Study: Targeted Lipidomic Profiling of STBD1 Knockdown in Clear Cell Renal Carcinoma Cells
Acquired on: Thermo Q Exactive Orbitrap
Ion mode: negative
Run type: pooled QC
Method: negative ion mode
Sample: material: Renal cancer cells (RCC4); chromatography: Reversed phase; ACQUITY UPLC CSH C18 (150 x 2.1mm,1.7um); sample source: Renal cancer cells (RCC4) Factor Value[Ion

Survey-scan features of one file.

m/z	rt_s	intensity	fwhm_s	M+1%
299.1867	61	1.8e4	16	-
371.0664	63	6.1e4	5	-
236.8202	63	2.5e4	15	-
387.2393	63	2.3e4	15	-
866.3645	63	1.8e4	10	-
222.8406	65	1.9e5	27	-
338.9461	65	8.1e4	30	-
212.9106	65	7.6e4	18	-
294.9507	65	7.0e4	19	-
239.8148	65	5.6e4	13	-
490.1660	65	5.4e4	6	-
550.2235	65	5.1e4	5	-
553.3322	65	4.0e4	7	-
240.8131	65	3.7e4	11	-
210.0769	65	3.7e4	7	-
314.8679	65	3.2e4	10	-
220.8462	65	3.0e4	22	-
216.9339	65	2.0e4	30	-
485.1038	65	1.7e4	7	-
239.0673	66	2.9e4	6	-
311.1691	68	1.6e5	10	20
216.8536	68	5.4e4	29	-
303.8988	68	3.2e4	26	-
622.2517	68	3.1e4	6	49
248.9868	68	2.5e4	43	-
243.9061	68	2.5e4	22	-
259.9271	68	2.4e4	22	-
274.8960	68	2.4e4	16	-
619.2896	68	2.2e4	8	-
206.9501	68	1.8e4	58	-
447.9726	70	1.5e5	6	22
242.9058	70	1.1e5	22	-
664.0662	70	7.3e4	14	36
256.9065	70	5.3e4	29	-
394.2965	70	4.7e4	8	-
421.2268	70	4.5e4	16	25
437.9437	70	4.2e4	6	28
353.2007	70	3.5e4	8	-
301.9559	70	3.5e4	27	28
396.0012	70	3.0e4	6	-
413.0043	70	3.0e4	6	-
417.2286	70	2.7e4	6	-
571.9789	70	2.4e4	5	-
459.0025	70	2.3e4	6	-
208.0976	71	1.1e5	6	-
417.8763	71	9.2e4	24	-
555.2735	71	8.8e4	10	30
202.8571	71	7.6e4	30	-
328.8105	71	3.6e4	21	-
260.8992	71	2.9e4	26	-
561.9498	71	1.5e4	8	-
298.8937	73	2.7e4	27	26
397.2269	73	2.5e4	8	-
234.8199	73	2.0e4	19	-
586.3159	73	1.9e4	8	-
498.2634	74	1.7e5	8	32
259.9009	74	1.1e5	29	-
326.8886	74	7.8e4	35	34
257.0488	74	4.6e4	6	-
201.8490	74	4.2e4	24	16
277.1448	74	3.9e4	6	-
256.1920	74	3.1e4	6	-
400.9389	74	2.4e4	35	-
213.8190	74	1.9e4	31	-
317.2127	74	1.8e4	8	-
300.7768	74	1.8e4	19	-
200.8516	76	1.7e5	26	-
526.2581	76	1.1e5	8	41
215.8458	76	6.6e4	29	-
299.7766	76	5.0e4	24	-
418.8768	76	3.5e4	24	36
228.8537	76	2.8e4	19	-
300.7846	76	2.3e4	24	-
243.9136	76	2.2e4	29	-
415.8818	76	2.0e4	16	-
316.6995	76	1.7e4	30	-
505.9965	76	1.5e4	8	-
315.2545	78	2.9e4	19	23
219.8327	78	1.8e4	33	-
287.9039	78	1.8e4	42	-
233.1547	79	5.2e4	10	16
343.2282	79	3.5e4	10	24
512.2996	79	2.2e4	13	46
571.2898	81	2.1e4	11	36
312.8367	82	4.8e4	31	-
538.3158	82	4.6e4	11	29
612.3316	82	2.9e4	10	49
295.2283	82	2.3e4	24	-
521.9916	84	9.9e4	8	36
597.3055	84	7.2e4	11	30
532.0204	84	4.8e4	8	32
511.9629	84	4.7e4	8	33
450.2634	84	3.1e4	10	27
334.1665	84	2.4e4	6	-
319.2283	84	2.3e4	13	-
503.0669	84	1.9e4	8	-
635.9697	84	1.8e4	8	-
470.0202	84	1.6e4	6	-
552.2741	86	1.4e5	8	31
522.2846	86	5.5e4	11	-
564.3315	86	5.0e4	11	25
337.2059	86	4.8e4	8	-
588.3315	86	3.3e4	11	44
345.2440	86	2.8e4	10	24
847.3947	86	2.3e4	8	60
733.4182	86	2.1e4	10	55
373.0458	86	1.6e4	13	-
568.2666	86	1.6e4	6	-
329.8464	86	1.5e4	38	-
478.2583	87	2.7e4	8	-
202.9822	87	1.6e4	43	-
526.2947	89	1.1e5	10	27
483.2735	89	5.2e4	10	31
736.1388	89	4.8e4	13	58
388.2534	89	3.4e4	8	-
207.8365	89	2.9e4	43	-
614.3470	89	2.2e4	11	35
422.3282	89	2.1e4	6	-
225.7983	89	1.8e4	36	-
319.8176	89	1.5e4	32	-
243.9531	90	1.1e5	48	-
476.2790	90	4.8e4	10	18
381.2321	90	2.7e4	8	29
409.2374	90	2.2e4	11	-
250.1450	92	9.4e4	8	10
526.3158	92	5.8e4	10	26
509.2892	94	1.3e5	11	27
554.2897	94	8.5e4	8	33
409.2258	94	3.5e4	8	23
504.2743	94	3.1e4	10	33
355.0896	94	2.5e4	7	-
284.2236	97	2.4e4	6	-
249.1496	97	2.1e4	10	-
559.3754	97	1.7e4	9	-
502.2950	99	4.2e4	12	24
590.3474	99	1.9e4	13	52
473.2833	100	1.0e5	11	29
321.2111	100	3.4e4	9	-
255.8224	100	1.7e4	38	-
374.3282	101	1.7e4	7	-
395.2445	103	2.7e4	11	-
650.4047	103	1.8e4	9	-
426.0315	104	5.5e4	8	-
436.0602	104	5.2e4	8	-
530.2888	104	3.5e4	16	37
428.0283	104	3.4e4	8	-
248.9625	104	3.4e4	40	-
384.0890	104	2.6e4	8	-
438.0573	104	2.3e4	6	-
401.0927	104	2.1e4	8	-
568.3268	104	1.5e4	6	-
568.3534	106	2.3e4	18	-
676.3068	106	2.1e4	8	-
373.2752	108	4.1e4	8	-
480.3108	108	4.1e4	8	-
608.3194	108	3.4e4	8	-
215.8683	109	4.7e4	75	-
219.8453	109	4.3e4	80	-
255.2330	109	4.1e4	18	-
587.9786	109	3.3e4	6	-
581.9589	109	2.5e4	10	-
229.9205	109	2.2e4	48	-
452.9234	109	1.8e4	25	-
257.8194	109	1.8e4	69	-
260.9162	109	1.5e4	24	-
452.2786	111	1.3e5	10	24
596.0101	111	1.1e5	10	54
606.0393	111	1.0e5	8	44
631.3487	111	7.2e4	10	43
703.3485	111	6.9e4	8	-
771.3358	111	6.5e4	8	-
645.3213	111	5.9e4	8	-
693.3485	111	4.6e4	10	-
823.3438	111	4.5e4	10	-
640.3720	111	4.0e4	10	-
839.3223	111	3.7e4	8	-
585.9816	111	3.2e4	8	-
512.3628	111	3.0e4	10	-
480.2733	111	2.9e4	6	-
447.0644	111	2.8e4	13	-
239.9493	111	2.7e4	29	-
907.3101	111	2.6e4	13	-
594.3418	111	2.5e4	16	-
789.3077	111	2.3e4	10	-
341.2700	111	1.7e4	18	-
327.2540	111	1.7e4	11	-
811.2909	111	1.7e4	6	-
231.9174	111	1.6e4	18	-
563.3621	113	1.5e5	10	28
687.3686	113	1.2e5	8	32
777.3533	113	1.1e5	10	34
299.0959	113	1.1e5	6	-
625.3623	113	8.0e4	10	29
1101.7820	113	7.9e4	8	67
755.3563	113	7.1e4	10	40
718.3137	113	6.0e4	10	45
845.3402	113	5.9e4	10	-
328.0986	113	5.9e4	6	-
721.3215	113	5.8e4	8	-
699.3364	113	5.5e4	10	-
238.8915	113	4.0e4	15	-
657.3521	113	3.8e4	8	-
248.6874	113	3.0e4	10	-
249.2613	113	3.0e4	8	-
725.3398	113	2.8e4	10	-
761.3364	113	2.7e4	11	-
1170.7715	113	2.7e4	6	-
855.2936	113	2.6e4	8	-
767.3239	113	2.6e4	11	-
497.2947	113	2.6e4	13	-
743.3033	113	2.5e4	11	-
913.3259	113	2.4e4	10	-
634.3338	113	2.4e4	18	-
281.2486	113	2.3e4	11	-
656.0210	113	2.3e4	6	-
854.2865	113	2.0e4	10	-
861.3148	113	2.0e4	10	-
221.1544	113	2.0e4	11	-
446.1253	113	1.8e4	10	-
571.3772	113	1.8e4	10	-
270.2158	113	1.7e4	16	-
638.3680	113	1.7e4	13	-
241.9461	113	1.6e4	15	-
257.1396	113	1.5e4	24	-
590.3808	114	3.3e4	10	-
786.3006	114	3.1e4	11	-
401.1275	114	2.8e4	11	-
506.3256	114	2.1e4	15	-
207.1385	114	1.9e4	16	-
443.3016	114	1.8e4	19	-
213.0768	114	1.7e4	40	-
227.0925	114	1.7e4	26	-
253.1812	114	1.6e4	13	-
361.1633	114	1.6e4	15	-
210.0769	114	1.5e4	16	-
201.8587	116	7.8e4	18	-
680.4149	116	5.7e4	11	42
390.2687	116	5.6e4	8	26
1013.7298	116	4.7e4	6	-
288.2929	116	4.0e4	11	-
280.1516	116	3.7e4	5	-
221.8424	116	3.3e4	65	-
222.7257	116	3.1e4	11	-
383.1899	116	2.4e4	15	-
384.1611	116	1.8e4	16	-
267.1969	116	1.5e4	88	-
553.3259	117	1.9e5	10	45
524.2998	117	1.5e5	11	25
621.3133	117	1.1e5	10	-
689.3012	117	4.4e4	10	-
546.2820	117	3.8e4	15	-
757.2885	117	3.0e4	8	-
543.2968	117	2.5e4	8	-
217.8654	117	2.4e4	79	-
683.2832	117	2.4e4	8	-
574.2770	117	2.2e4	8	-
485.3744	117	2.1e4	8	-
265.8512	117	1.9e4	50	-
489.2782	117	1.8e4	8	-
614.2694	117	1.7e4	15	-
368.3172	119	4.3e4	8	23
753.2268	119	3.0e4	8	54
524.3357	121	4.0e4	10	34
582.3211	121	2.8e4	8	47
580.3630	121	2.7e4	8	-
715.2183	121	2.5e4	10	-
698.2873	122	1.3e5	10	42
681.2971	122	1.2e5	10	38
511.3048	122	4.8e4	16	30
793.2804	122	3.3e4	10	39
664.4202	122	2.9e4	10	47
717.2159	122	2.0e4	8	-
1307.5658	122	1.9e4	7	-
259.9012	124	1.9e4	18	-
257.2125	124	1.7e4	16	-
526.3524	126	1.5e5	11	29
402.3019	126	3.3e4	10	-
554.3471	126	2.8e4	10	-
429.1085	126	1.8e4	8	-
339.2335	127	5.8e4	10	24
691.3997	127	1.9e4	8	-
437.2588	129	5.3e4	10	28
504.2719	129	3.8e4	10	-
655.4229	129	3.8e4	10	-
205.8395	129	2.9e4	85	-
572.2594	129	2.2e4	8	-
248.9623	130	4.2e4	13	-
600.3897	130	1.9e4	8	-
462.3001	134	1.7e5	10	27
438.3002	134	1.4e5	10	25
552.3682	134	4.3e4	11	40
312.2552	135	1.5e4	8	-
694.4311	137	4.2e4	12	44
401.1433	137	4.1e4	6	-
248.9841	137	3.1e4	106	-
346.8724	137	2.2e4	8	-
283.2648	137	1.7e4	21	29
446.1412	137	1.5e4	6	-
464.3160	138	3.5e4	10	27
429.1086	141	6.9e4	16	30
564.0027	141	2.6e4	8	33
349.2424	141	2.4e4	9	-
358.2430	141	2.0e4	8	-
481.3004	141	1.7e4	9	-
497.3971	144	1.6e4	8	-
377.1433	145	2.3e4	7	-
513.2899	147	3.0e4	8	-
678.4001	148	1.7e4	16	39
271.2284	151	1.7e5	12	17
636.3507	151	5.1e4	10	27
450.3001	151	3.2e4	10	15
704.3379	151	2.3e4	9	32
508.3415	151	2.3e4	10	-
670.0300	155	3.4e4	11	53
660.0012	155	3.3e4	7	51
594.3788	156	3.8e4	13	30
523.3492	156	2.7e4	8	-
409.2733	156	2.5e4	8	-
680.0583	156	2.0e4	8	64
419.3024	156	1.9e4	8	-
427.1588	158	7.4e4	10	34
456.1619	158	2.0e4	6	-
616.2852	158	1.8e4	10	-
297.2440	159	9.3e4	12	23
356.1303	159	9.2e4	8	25
372.1252	159	7.1e4	8	24
328.1351	159	6.5e4	8	18
548.2979	159	4.0e4	10	35
346.1015	159	3.7e4	8	-
474.1930	159	2.6e4	8	-
464.1644	159	2.4e4	8	-
428.1879	161	4.4e4	8	-
248.9868	161	3.1e4	117	-
325.1332	161	1.8e4	7	-
534.3213	163	2.9e4	9	28
506.3260	164	2.4e4	12	-
454.1355	167	3.8e4	11	27
299.0269	167	1.9e4	11	-
490.1122	167	1.7e4	12	-
412.1930	169	1.0e5	9	27
666.5375	169	9.9e4	8	-
353.1432	169	9.8e4	11	17
735.5216	169	8.7e4	8	39
752.5117	169	6.5e4	7	41
429.2670	169	5.7e4	8	24
403.2674	169	5.4e4	8	18
473.2836	169	4.8e4	8	31
486.1935	169	3.8e4	8	39
427.2877	169	3.8e4	8	-
221.1546	169	2.4e4	9	-
445.1906	169	2.4e4	8	-
398.1408	169	2.3e4	13	25
455.1920	169	2.1e4	10	-
734.5253	169	2.0e4	7	-
678.1550	169	2.0e4	8	-
725.4930	169	1.9e4	7	-
428.2708	169	1.6e4	8	-
449.2835	169	1.5e4	8	-
488.1564	169	1.5e4	8	-
444.3167	169	1.5e4	9	-
293.1764	170	1.9e5	11	20
403.1589	170	5.7e4	8	27
236.1055	170	3.9e4	12	-
396.3487	170	2.8e4	8	24
491.1559	170	2.7e4	12	30
457.3179	170	1.9e4	10	-
382.1459	172	3.2e4	12	41
448.1566	172	1.8e4	10	-
492.1091	172	1.8e4	14	-
432.1614	172	1.7e4	8	-
552.3681	174	1.9e4	12	32
503.1274	174	1.6e4	7	-
458.1776	178	2.3e4	9	-
474.1724	179	4.2e4	8	32
429.1745	180	5.8e4	8	36
342.2476	181	3.9e4	12	33
554.3837	183	5.6e4	13	27
414.1276	183	1.8e4	6	-
430.3334	183	1.6e4	8	40
379.1589	184	1.7e5	9	22
424.1567	184	7.1e4	9	26
408.1617	184	4.8e4	9	27
532.3030	184	4.2e4	10	27
600.2912	184	2.5e4	10	33
398.1326	184	2.1e4	9	-
299.2596	192	7.2e4	8	20
466.3312	193	1.4e5	10	25
341.1431	193	9.2e4	8	10
386.1409	193	3.2e4	7	-
370.1459	193	3.2e4	7	26
342.1507	193	2.2e4	5	28
360.1172	193	1.5e4	8	-
551.3300	194	2.2e4	7	35
675.3360	194	1.7e4	7	42
561.3586	195	1.5e4	7	-
577.3458	203	8.1e4	9	31
587.3747	203	5.5e4	10	37
701.3519	203	5.2e4	10	53
541.3690	203	3.7e4	9	29
604.3649	203	2.9e4	9	32
